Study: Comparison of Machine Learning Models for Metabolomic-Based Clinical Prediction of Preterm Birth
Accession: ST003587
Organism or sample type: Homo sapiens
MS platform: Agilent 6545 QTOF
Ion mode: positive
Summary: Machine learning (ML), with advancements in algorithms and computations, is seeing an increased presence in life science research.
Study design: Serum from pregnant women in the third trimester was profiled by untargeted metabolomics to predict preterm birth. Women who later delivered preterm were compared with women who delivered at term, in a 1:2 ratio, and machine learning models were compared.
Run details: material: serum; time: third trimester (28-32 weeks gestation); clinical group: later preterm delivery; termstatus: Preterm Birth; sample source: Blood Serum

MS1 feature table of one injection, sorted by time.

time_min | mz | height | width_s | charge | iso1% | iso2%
1.78 | 237.034 | 1.8e3 | 5 | - | - | -
1.78 | 253.066 | 1.0e3 | 6 | - | - | -
1.78 | 290.091 | 6.7e2 | 4 | - | - | -
1.78 | 190.045 | 1.4e3 | 7 | - | - | -
1.78 | 210.989 | 8.5e2 | 6 | - | - | -
1.79 | 193.997 | 1.5e3 | 25 | - | - | -
1.79 | 97.991 | 1.4e3 | 7 | - | - | -
1.79 | 69.033 | 1.0e3 | 6 | - | - | -
1.79 | 241.026 | 6.4e2 | 6 | - | - | -
1.80 | 113.963 | 3.4e3 | 26 | - | - | -
1.80 | 395.058 | 1.9e3 | 4 | 1 | 16 | -
1.80 | 275.047 | 1.6e3 | 5 | - | - | -
1.80 | 109.023 | 1.2e3 | 6 | - | - | -
1.80 | 219.053 | 9.4e2 | 6 | - | - | -
1.80 | 351.095 | 7.6e2 | 4 | - | - | -
1.80 | 339.095 | 6.8e2 | 5 | - | - | -
1.80 | 288.074 | 6.7e2 | 5 | - | - | -
1.80 | 262.013 | 6.1e2 | 4 | - | - | -
1.80 | 269.029 | 2.8e3 | 4 | 1 | 9 | -
1.80 | 361.076 | 1.6e3 | 6 | - | - | -
1.80 | 133.051 | 1.4e3 | 6 | - | - | -
1.80 | 281.053 | 7.3e2 | 6 | - | - | -
1.80 | 69.515 | 7.2e2 | 5 | - | - | -
1.80 | 327.095 | 6.1e2 | 7 | - | - | -
1.80 | 277.094 | 6.1e2 | 4 | - | - | -
1.81 | 247.048 | 2.5e3 | 5 | - | - | -
1.81 | 181.989 | 1.0e3 | 7 | - | - | -
1.81 | 101.950 | 9.7e2 | 7 | - | - | -
1.81 | 56.964 | 9.0e2 | 7 | - | - | -
1.81 | 143.001 | 7.6e2 | 6 | - | - | -
1.81 | 184.028 | 1.6e3 | 6 | - | - | -
1.81 | 293.053 | 1.2e3 | 4 | - | - | -
1.81 | 107.541 | 7.5e2 | 7 | - | - | -
1.81 | 225.054 | 6.3e2 | 6 | - | - | -
1.82 | 227.052 | 1.2e3 | 12 | - | - | -
1.82 | 217.038 | 6.1e2 | 6 | - | - | -
1.82 | 166.017 | 1.9e3 | 6 | - | - | -
1.82 | 190.107 | 8.5e2 | 8 | - | - | -
1.82 | 216.123 | 6.6e2 | 10 | - | - | -
1.82 | 303.035 | 6.4e2 | 10 | - | - | -
1.83 | 131.001 | 3.2e3 | 8 | - | - | -
1.83 | 155.068 | 1.9e3 | 7 | - | - | -
1.83 | 72.937 | 1.5e3 | 43 | - | - | -
1.84 | 299.106 | 8.4e2 | 5 | - | - | -
1.85 | 293.089 | 2.2e3 | 5 | 1 | 16 | -
1.85 | 284.111 | 9.8e2 | 16 | - | - | -
1.86 | 252.038 | 1.2e3 | 6 | - | - | -
1.87 | 141.049 | 9.9e2 | 5 | - | - | -
1.87 | 168.122 | 1.1e3 | 7 | - | - | -
1.87 | 236.051 | 6.7e2 | 8 | - | - | -
1.88 | 189.051 | 9.6e2 | 7 | - | - | -
1.89 | 217.097 | 1.3e3 | 10 | - | - | -
1.89 | 255.083 | 6.9e2 | 14 | - | - | -
1.90 | 244.153 | 2.3e3 | 9 | 1 | 19 | -
1.91 | 143.067 | 2.5e3 | 11 | - | - | -
1.91 | 68.993 | 3.1e3 | 28 | - | - | -
1.92 | 116.016 | 4.4e3 | 6 | - | - | -
1.92 | 137.998 | 1.2e3 | 6 | - | - | -
1.92 | 176.127 | 2.9e3 | 6 | - | - | -
1.92 | 61.007 | 6.4e2 | 12 | - | - | -
1.93 | 259.078 | 2.0e3 | 7 | - | - | -
1.93 | 275.109 | 1.7e3 | 9 | - | - | -
1.93 | 122.964 | 8.4e2 | 24 | - | - | -
1.93 | 203.153 | 1.1e3 | 6 | - | - | -
1.93 | 128.951 | 1.1e3 | 27 | - | - | -
1.93 | 202.107 | 7.1e2 | 6 | - | - | -
1.94 | 124.544 | 7.5e2 | 8 | - | - | -
1.94 | 210.073 | 1.5e3 | 6 | - | - | -
1.94 | 293.146 | 1.3e3 | 6 | - | - | -
1.95 | 99.033 | 7.6e2 | 8 | - | - | -
1.95 | 157.047 | 6.6e2 | 7 | - | - | -
1.96 | 141.071 | 2.6e3 | 6 | - | - | -
1.96 | 100.075 | 2.5e3 | 8 | - | - | -
1.96 | 303.103 | 7.3e2 | 7 | - | - | -
1.96 | 171.020 | 3.3e3 | 6 | - | - | -
1.96 | 223.105 | 2.7e3 | 6 | 1 | 13 | -
1.96 | 132.003 | 2.6e3 | 12 | - | - | -
1.96 | 149.037 | 7.0e2 | 7 | - | - | -
1.96 | 277.058 | 6.5e2 | 6 | - | - | -
1.96 | 186.081 | 6.4e2 | 4 | - | - | -
1.97 | 157.133 | 1.0e3 | 5 | - | - | -
1.97 | 193.133 | 8.3e2 | 6 | - | - | -
1.98 | 90.091 | 2.1e3 | 7 | - | - | -
1.98 | 147.030 | 9.7e2 | 13 | - | - | -
1.98 | 145.033 | 9.1e2 | 5 | - | - | -
1.98 | 245.062 | 7.6e2 | 4 | - | - | -
1.98 | 167.002 | 6.4e2 | 5 | - | - | -
1.98 | 231.083 | 3.1e3 | 5 | - | - | -
1.98 | 139.033 | 1.9e3 | 6 | - | - | -
1.98 | 212.089 | 1.8e3 | 4 | - | - | -
1.98 | 172.133 | 1.7e3 | 4 | - | - | -
1.98 | 194.079 | 1.4e3 | 6 | - | - | -
1.98 | 183.062 | 7.7e2 | 4 | - | - | -
1.98 | 184.094 | 6.3e2 | 4 | - | - | -
1.99 | 234.133 | 3.4e3 | 5 | 1 | 13 | -
1.99 | 204.123 | 2.8e3 | 4 | - | - | -
1.99 | 113.523 | 1.5e3 | 5 | - | - | -
1.99 | 181.058 | 8.6e2 | 5 | - | - | -
1.99 | 134.073 | 4.6e3 | 2 | - | - | -
1.99 | 162.058 | 1.2e3 | 3 | - | - | -
1.99 | 223.082 | 6.4e2 | 9 | - | - | -
2.00 | 136.070 | 1.2e3 | 3 | - | - | -
2.01 | 250.201 | 2.3e3 | 3 | 1 | 17 | -
2.02 | 418.191 | 1.4e3 | 5 | - | - | -
2.03 | 217.191 | 1.0e3 | 3 | - | - | -
2.03 | 300.226 | 7.0e2 | 6 | - | - | -
2.03 | 289.211 | 1.2e3 | 5 | - | - | -
2.03 | 253.117 | 6.5e2 | 5 | - | - | -
2.04 | 366.211 | 2.4e3 | 4 | 1 | 14 | -
2.04 | 55.054 | 1.7e3 | 9 | - | - | -
2.05 | 297.183 | 1.7e3 | 4 | - | - | -
2.05 | 164.920 | 9.5e2 | 6 | - | - | -
2.05 | 185.087 | 8.7e2 | 5 | - | - | -
2.06 | 262.211 | 4.4e3 | 5 | 1 | 12 | -
2.06 | 199.216 | 1.9e3 | 5 | - | - | -
2.06 | 142.938 | 6.4e2 | 47 | - | - | -
2.07 | 424.311 | 1.1e3 | 5 | - | - | -
2.07 | 235.193 | 1.2e3 | 5 | - | - | -
2.08 | 239.077 | 9.6e2 | 11 | - | - | -
2.08 | 122.096 | 7.9e2 | 10 | - | - | -
2.13 | 271.200 | 9.6e2 | 8 | - | - | -
2.14 | 382.268 | 6.7e2 | 10 | - | - | -
2.15 | 199.057 | 3.1e3 | 7 | 1 | 10 | -
2.20 | 289.124 | 6.9e2 | 9 | - | - | -
2.20 | 168.063 | 2.5e3 | 6 | - | - | -
2.20 | 187.093 | 7.1e2 | 7 | - | - | -
2.21 | 231.083 | 3.1e3 | 8 | - | - | -
2.21 | 210.112 | 2.2e3 | 9 | 1 | 15 | -
2.22 | 101.059 | 9.2e2 | 5 | - | - | -
2.22 | 155.001 | 4.6e3 | 7 | - | - | -
2.22 | 258.094 | 1.5e3 | 7 | - | - | -
2.23 | 227.052 | 2.1e3 | 6 | - | - | -
2.24 | 299.047 | 9.1e2 | 5 | - | - | -
2.24 | 212.000 | 8.8e2 | 7 | - | - | -
2.24 | 136.028 | 8.7e2 | 5 | - | - | -
2.24 | 166.047 | 6.6e2 | 10 | - | - | -
2.24 | 424.215 | 6.2e2 | 13 | - | - | -
2.24 | 99.044 | 2.9e3 | 7 | - | - | -
2.24 | 124.028 | 2.9e3 | 7 | - | - | -
2.24 | 171.062 | 2.6e3 | 20 | - | - | -
2.24 | 210.073 | 1.2e3 | 7 | - | - | -
2.24 | 277.065 | 1.2e3 | 4 | - | - | -
2.24 | 190.105 | 1.2e3 | 8 | - | - | -
2.25 | 139.036 | 2.2e3 | 8 | - | - | -
2.25 | 247.048 | 2.1e3 | 7 | - | - | -
2.26 | 98.518 | 1.5e3 | 7 | - | - | -
2.27 | 157.046 | 4.6e3 | 7 | - | - | -
2.27 | 240.083 | 7.8e2 | 8 | - | - | -
2.29 | 204.122 | 7.5e2 | 7 | - | - | -
2.30 | 145.035 | 6.2e2 | 35 | - | - | -
2.31 | 214.076 | 6.9e2 | 9 | - | - | -
2.32 | 247.128 | 7.7e2 | 8 | - | - | -
2.33 | 189.073 | 1.6e3 | 9 | - | - | -
2.34 | 143.067 | 3.7e3 | 6 | 1 | 8 | -
2.35 | 86.517 | 1.2e3 | 27 | - | - | -
2.35 | 158.082 | 6.1e2 | 8 | - | - | -
2.35 | 134.073 | 1.3e3 | 6 | - | - | -
2.36 | 203.088 | 3.8e3 | 9 | 1 | 8 | -
2.36 | 113.963 | 2.3e3 | 82 | - | - | -
2.36 | 115.036 | 1.0e3 | 23 | - | - | -
2.37 | 188.164 | 2.9e3 | 10 | - | - | -
2.37 | 152.068 | 1.4e3 | 14 | - | - | -
2.39 | 149.020 | 1.1e3 | 8 | - | - | -
2.43 | 228.085 | 1.4e3 | 15 | - | - | -
2.43 | 228.969 | 7.0e2 | 23 | - | - | -
2.43 | 242.099 | 8.1e2 | 12 | - | - | -
2.44 | 130.086 | 4.0e3 | 9 | 1 | 8 | -
2.44 | 245.099 | 3.7e3 | 12 | 1 | 12 | -
2.44 | 195.082 | 1.7e3 | 20 | - | - | -
2.45 | 157.096 | 3.3e3 | 4 | - | - | -
2.45 | 111.091 | 1.9e3 | 6 | - | - | -
2.45 | 319.042 | 6.1e2 | 18 | - | - | -
2.46 | 177.948 | 6.6e2 | 21 | - | - | -
2.46 | 169.066 | 8.0e2 | 7 | - | - | -
2.46 | 136.075 | 7.3e2 | 7 | - | - | -
2.47 | 202.143 | 1.4e3 | 9 | - | - | -
2.48 | 163.034 | 1.2e3 | 6 | - | - | -
2.48 | 104.008 | 6.9e2 | 111 | - | - | -
2.49 | 209.092 | 3.1e3 | 8 | - | - | -
2.49 | 138.091 | 2.8e3 | 8 | 1 | 12 | -
2.49 | 169.047 | 2.6e3 | 10 | - | - | -
2.49 | 72.937 | 1.2e3 | 73 | - | - | -
2.50 | 334.172 | 6.5e2 | 10 | - | - | -
2.51 | 305.084 | 7.8e2 | 8 | - | - | -
2.52 | 223.082 | 8.0e2 | 8 | - | - | -
2.53 | 275.109 | 1.8e3 | 12 | - | - | -
2.54 | 187.094 | 3.8e3 | 7 | 1 | 9 | -
2.54 | 215.052 | 1.4e3 | 8 | - | - | -
2.54 | 211.106 | 6.9e2 | 10 | - | - | -
2.54 | 208.096 | 6.6e2 | 5 | - | - | -
2.55 | 188.128 | 1.5e3 | 8 | - | - | -
2.55 | 324.159 | 8.0e2 | 6 | - | - | -
2.55 | 283.164 | 9.4e2 | 10 | - | - | -
2.56 | 107.049 | 3.4e3 | 7 | - | - | -
2.56 | 210.050 | 1.4e3 | 7 | - | - | -
2.56 | 93.070 | 1.3e3 | 7 | - | - | -
2.56 | 172.097 | 8.5e2 | 16 | - | - | -
2.56 | 105.069 | 8.0e2 | 8 | - | - | -
2.57 | 131.049 | 4.0e3 | 7 | - | - | -
2.57 | 188.068 | 2.6e3 | 6 | - | - | -
2.57 | 167.067 | 2.1e3 | 10 | - | - | -
2.57 | 250.038 | 8.6e2 | 5 | - | - | -
2.57 | 119.072 | 6.5e2 | 7 | - | - | -
2.57 | 171.149 | 6.3e2 | 9 | - | - | -
2.57 | 77.038 | 1.9e3 | 7 | - | - | -
2.58 | 243.083 | 3.8e3 | 8 | 1 | 10 | -
2.58 | 91.054 | 2.1e3 | 7 | - | - | -
2.58 | 225.123 | 1.0e3 | 11 | - | - | -
2.58 | 118.065 | 7.7e2 | 7 | - | - | -
2.59 | 149.060 | 2.8e3 | 7 | 1 | 12 | -
2.59 | 211.057 | 9.6e2 | 14 | - | - | -
2.59 | 282.118 | 1.7e3 | 5 | - | - | -
2.59 | 102.046 | 8.8e2 | 8 | - | - | -
2.59 | 471.228 | 6.4e2 | 5 | - | - | -
2.60 | 122.087 | 8.5e2 | 6 | - | - | -
2.61 | 87.080 | 1.4e3 | 6 | - | - | -
2.62 | 92.535 | 1.5e3 | 6 | - | - | -
2.62 | 310.127 | 7.5e2 | 17 | - | - | -
2.62 | 189.043 | 3.2e3 | 6 | - | - | -
2.62 | 328.137 | 2.0e3 | 19 | - | - | -
2.62 | 118.046 | 1.5e3 | 6 | - | - | -
2.62 | 265.153 | 6.9e2 | 5 | - | - | -
2.63 | 114.128 | 6.6e2 | 6 | - | - | -
2.64 | 185.078 | 2.9e3 | 13 | - | - | -
2.65 | 184.027 | 8.2e2 | 7 | - | - | -
2.65 | 203.052 | 1.3e3 | 8 | - | - | -
2.65 | 175.107 | 7.0e2 | 10 | - | - | -
2.66 | 221.126 | 7.3e2 | 6 | - | - | -
2.67 | 159.065 | 6.9e2 | 9 | - | - | -
2.68 | 90.028 | 8.7e2 | 6 | - | - | -
2.70 | 156.138 | 1.6e3 | 7 | - | - | -
2.71 | 173.080 | 2.0e3 | 11 | - | - | -
2.71 | 90.091 | 2.9e3 | 8 | - | - | -
2.71 | 114.091 | 1.8e3 | 7 | - | - | -
2.72 | 100.112 | 2.3e3 | 32 | - | - | -
2.72 | 285.177 | 1.6e3 | 6 | - | - | -
2.72 | 133.105 | 1.5e3 | 8 | - | - | -
2.72 | 204.123 | 1.1e3 | 5 | - | - | -
2.73 | 180.100 | 1.4e3 | 8 | - | - | -
2.73 | 261.058 | 1.0e3 | 6 | - | - | -
2.73 | 125.071 | 4.3e3 | 5 | - | - | -
2.74 | 89.507 | 4.4e3 | 80 | - | - | -
2.75 | 350.176 | 6.4e2 | 5 | - | - | -
2.76 | 192.063 | 4.3e3 | 6 | 1 | 9 | -
2.76 | 328.195 | 7.6e2 | 5 | - | - | -
2.77 | 181.094 | 1.5e3 | 14 | - | - | -
2.77 | 187.094 | 1.1e3 | 5 | - | - | -
2.77 | 230.100 | 9.0e2 | 6 | - | - | -
2.78 | 215.088 | 1.9e3 | 7 | - | - | -
2.78 | 186.073 | 7.0e2 | 5 | - | - | -
2.80 | 261.120 | 1.3e3 | 15 | - | - | -
2.80 | 233.099 | 7.4e2 | 19 | - | - | -
2.80 | 319.099 | 1.1e3 | 5 | - | - | -
2.80 | 120.531 | 7.8e2 | 6 | - | - | -
2.81 | 205.044 | 1.7e3 | 6 | - | - | -
2.81 | 195.063 | 8.1e2 | 6 | - | - | -
2.82 | 164.068 | 9.4e2 | 7 | - | - | -
2.82 | 68.993 | 3.1e3 | 112 | - | - | -
2.82 | 224.127 | 2.8e3 | 6 | 1 | 16 | -
2.82 | 185.041 | 1.0e3 | 8 | - | - | -
2.83 | 168.063 | 4.3e3 | 5 | 1 | 8 | -
2.84 | 122.964 | 9.0e2 | 94 | - | - | -
2.84 | 194.117 | 8.0e2 | 14 | - | - | -
2.84 | 230.079 | 6.3e2 | 5 | - | - | -
2.85 | 132.003 | 3.8e3 | 132 | - | - | -
2.85 | 334.172 | 1.5e3 | 6 | - | - | -
2.86 | 216.123 | 2.4e3 | 5 | 1 | 14 | -
2.86 | 154.047 | 1.7e3 | 5 | - | - | -
2.86 | 123.091 | 8.3e2 | 25 | - | - | -
2.86 | 307.161 | 7.5e2 | 5 | - | - | -
2.87 | 147.053 | 3.2e3 | 7 | - | - | -
2.87 | 321.141 | 2.2e3 | 6 | 1 | 17 | -
2.87 | 299.159 | 9.3e2 | 6 | - | - | -
2.87 | 218.174 | 7.4e2 | 4 | - | - | -
2.87 | 182.079 | 9.8e2 | 8 | - | - | -
2.87 | 142.976 | 7.8e2 | 52 | - | - | -
2.88 | 320.157 | 2.0e3 | 5 | - | - | -
2.88 | 130.065 | 9.8e2 | 9 | - | - | -
2.89 | 245.099 | 3.0e3 | 6 | - | - | -
2.89 | 207.087 | 2.7e3 | 5 | - | - | -
2.89 | 171.062 | 2.3e3 | 4 | - | - | -
2.89 | 211.094 | 9.4e2 | 5 | - | - | -
2.89 | 224.090 | 8.2e2 | 9 | - | - | -
2.89 | 318.151 | 6.8e2 | 5 | - | - | -
2.90 | 152.107 | 7.1e2 | 4 | - | - | -
2.91 | 167.068 | 2.6e3 | 5 | - | - | -
2.91 | 197.078 | 2.1e3 | 5 | - | - | -
2.91 | 201.073 | 1.8e3 | 5 | - | - | -
2.91 | 81.520 | 8.0e2 | 46 | - | - | -
2.91 | 228.084 | 8.7e2 | 4 | - | - | -
2.91 | 212.127 | 8.1e2 | 11 | - | - | -
2.91 | 200.071 | 6.7e2 | 5 | - | - | -
2.92 | 178.122 | 6.4e2 | 16 | - | - | -
2.93 | 302.146 | 8.5e2 | 6 | - | - | -
2.93 | 222.079 | 2.8e3 | 4 | - | - | -
2.94 | 259.075 | 8.7e2 | 6 | - | - | -
2.95 | 255.083 | 1.2e3 | 11 | - | - | -
2.96 | 184.169 | 1.1e3 | 4 | - | - | -
2.97 | 233.077 | 8.8e2 | 4 | - | - | -
2.97 | 116.070 | 1.1e3 | 6 | - | - | -
2.97 | 219.053 | 1.1e3 | 4 | - | - | -
2.97 | 296.064 | 6.5e2 | 5 | - | - | -
2.98 | 117.540 | 7.1e2 | 4 | - | - | -
2.98 | 212.148 | 6.2e2 | 6 | - | - | -
2.99 | 138.053 | 1.8e3 | 5 | - | - | -
2.99 | 181.047 | 1.3e3 | 7 | - | - | -
2.99 | 220.115 | 1.0e3 | 5 | - | - | -
2.99 | 186.956 | 6.4e2 | 104 | - | - | -
2.99 | 379.710 | 3.0e3 | 4 | 2 | 35 | -
3.00 | 242.099 | 1.3e3 | 7 | - | - | -
3.00 | 377.263 | 7.2e2 | 4 | - | - | -
3.00 | 180.063 | 1.6e3 | 12 | - | - | -
3.00 | 95.012 | 6.3e2 | 6 | - | - | -
3.01 | 211.104 | 3.6e3 | 5 | - | - | -
3.01 | 192.026 | 8.8e2 | 5 | - | - | -
3.01 | 273.093 | 8.7e2 | 6 | - | - | -
3.01 | 228.120 | 8.4e2 | 4 | - | - | -
3.01 | 274.125 | 6.9e2 | 5 | - | - | -
3.01 | 170.045 | 6.1e2 | 5 | - | - | -
3.02 | 158.003 | 1.2e3 | 123 | - | - | -
3.02 | 437.310 | 7.7e2 | 4 | - | - | -
3.03 | 253.065 | 1.7e3 | 5 | - | - | -
3.03 | 395.177 | 6.6e2 | 5 | - | - | -
3.03 | 209.101 | 6.5e2 | 5 | - | - | -
3.03 | 245.099 | 2.9e3 | 5 | - | - | -
3.03 | 249.064 | 7.8e2 | 4 | - | - | -
3.03 | 265.226 | 6.6e2 | 4 | - | - | -
3.04 | 289.124 | 8.6e2 | 6 | - | - | -
3.04 | 214.180 | 6.9e2 | 6 | - | - | -
3.04 | 291.131 | 7.4e2 | 7 | - | - | -
3.05 | 232.154 | 3.2e3 | 6 | - | - | -
3.05 | 174.149 | 1.8e3 | 3 | - | - | -
3.05 | 214.143 | 1.2e3 | 6 | - | - | -
3.05 | 156.138 | 7.7e2 | 3 | - | - | -
3.05 | 226.105 | 3.5e3 | 5 | - | - | -
3.05 | 218.138 | 1.5e3 | 4 | - | - | -
3.05 | 255.205 | 8.3e2 | 5 | - | - | -
3.05 | 203.088 | 6.8e2 | 10 | - | - | -
3.07 | 424.213 | 2.4e3 | 5 | 1 | 17 | -
3.07 | 231.119 | 1.9e3 | 3 | - | - | -
3.07 | 167.067 | 1.4e3 | 6 | - | - | -
3.07 | 402.232 | 9.3e2 | 5 | - | - | -
3.07 | 245.062 | 6.8e2 | 5 | - | - | -
3.07 | 211.099 | 1.8e3 | 2 | - | - | -
3.08 | 140.068 | 2.4e3 | 22 | - | - | -
3.08 | 238.106 | 1.4e3 | 5 | - | - | -
3.08 | 192.062 | 1.2e3 | 5 | - | - | -
3.08 | 168.063 | 4.0e3 | 5 | - | - | -
3.08 | 268.115 | 3.2e3 | 4 | 1 | 12 | -
3.08 | 176.073 | 1.5e3 | 5 | - | - | -
3.08 | 130.526 | 9.8e2 | 4 | - | - | -
3.08 | 151.039 | 9.3e2 | 4 | - | - | -
3.08 | 170.117 | 7.1e2 | 4 | - | - | -
3.08 | 229.154 | 6.4e2 | 6 | - | - | -
3.09 | 125.986 | 3.6e3 | 149 | - | - | -
3.09 | 171.098 | 3.0e3 | 3 | - | - | -
3.09 | 170.081 | 1.3e3 | 5 | - | - | -
3.09 | 215.088 | 1.2e3 | 5 | - | - | -
3.09 | 183.071 | 1.2e3 | 4 | - | - | -
3.09 | 227.052 | 7.1e2 | 4 | - | - | -
3.09 | 293.146 | 6.1e2 | 4 | - | - | -
3.09 | 257.098 | 1.6e3 | 8 | 1 | 17 | -
3.09 | 157.133 | 1.2e3 | 3 | - | - | -
3.09 | 147.030 | 1.2e3 | 137 | - | - | -
3.09 | 110.011 | 7.1e2 | 6 | - | - | -
3.10 | 185.078 | 2.7e3 | 4 | - | - | -
3.10 | 279.169 | 6.0e2 | 5 | - | - | -
3.10 | 201.073 | 3.7e3 | 6 | 1 | 9 | -
3.10 | 279.131 | 8.9e2 | 13 | - | - | -
3.10 | 239.089 | 8.8e2 | 6 | - | - | -
3.11 | 201.109 | 1.3e3 | 5 | - | - | -
3.12 | 169.096 | 1.3e3 | 4 | - | - | -
3.13 | 144.101 | 7.6e2 | 6 | - | - | -
3.14 | 221.149 | 6.1e2 | 4 | - | - | -
3.15 | 172.133 | 4.3e3 | 4 | 1 | 10 | -
3.15 | 182.078 | 2.5e3 | 7 | - | - | -
3.15 | 194.078 | 1.4e3 | 6 | - | - | -
3.15 | 224.089 | 9.3e2 | 9 | - | - | -
3.15 | 107.541 | 8.5e2 | 5 | - | - | -
3.15 | 394.203 | 7.4e2 | 3 | - | - | -
3.15 | 200.127 | 6.5e2 | 3 | - | - | -
3.15 | 372.221 | 1.0e3 | 3 | - | - | -
3.15 | 251.055 | 8.2e2 | 3 | - | - | -
3.15 | 144.080 | 6.3e2 | 6 | - | - | -
3.16 | 224.127 | 4.0e3 | 4 | - | - | -
3.16 | 219.053 | 3.0e3 | 5 | 1 | 11 | -
3.16 | 87.028 | 9.0e2 | 5 | - | - | -
3.16 | 246.108 | 6.8e2 | 5 | - | - | -
3.16 | 212.092 | 6.5e2 | 8 | - | - | -
3.17 | 202.143 | 9.6e2 | 4 | - | - | -
3.17 | 204.159 | 8.3e2 | 4 | - | - | -
3.17 | 225.127 | 6.6e2 | 3 | - | - | -
3.17 | 183.063 | 2.4e3 | 7 | - | - | -
3.17 | 319.135 | 7.1e2 | 7 | - | - | -
3.18 | 277.124 | 8.2e2 | 10 | - | - | -
3.19 | 173.080 | 1.3e3 | 6 | - | - | -
3.19 | 207.023 | 7.1e2 | 5 | - | - | -
3.20 | 319.162 | 2.8e3 | 16 | - | - | -
3.20 | 168.099 | 9.0e2 | 5 | - | - | -
3.20 | 247.114 | 1.6e3 | 5 | - | - | -
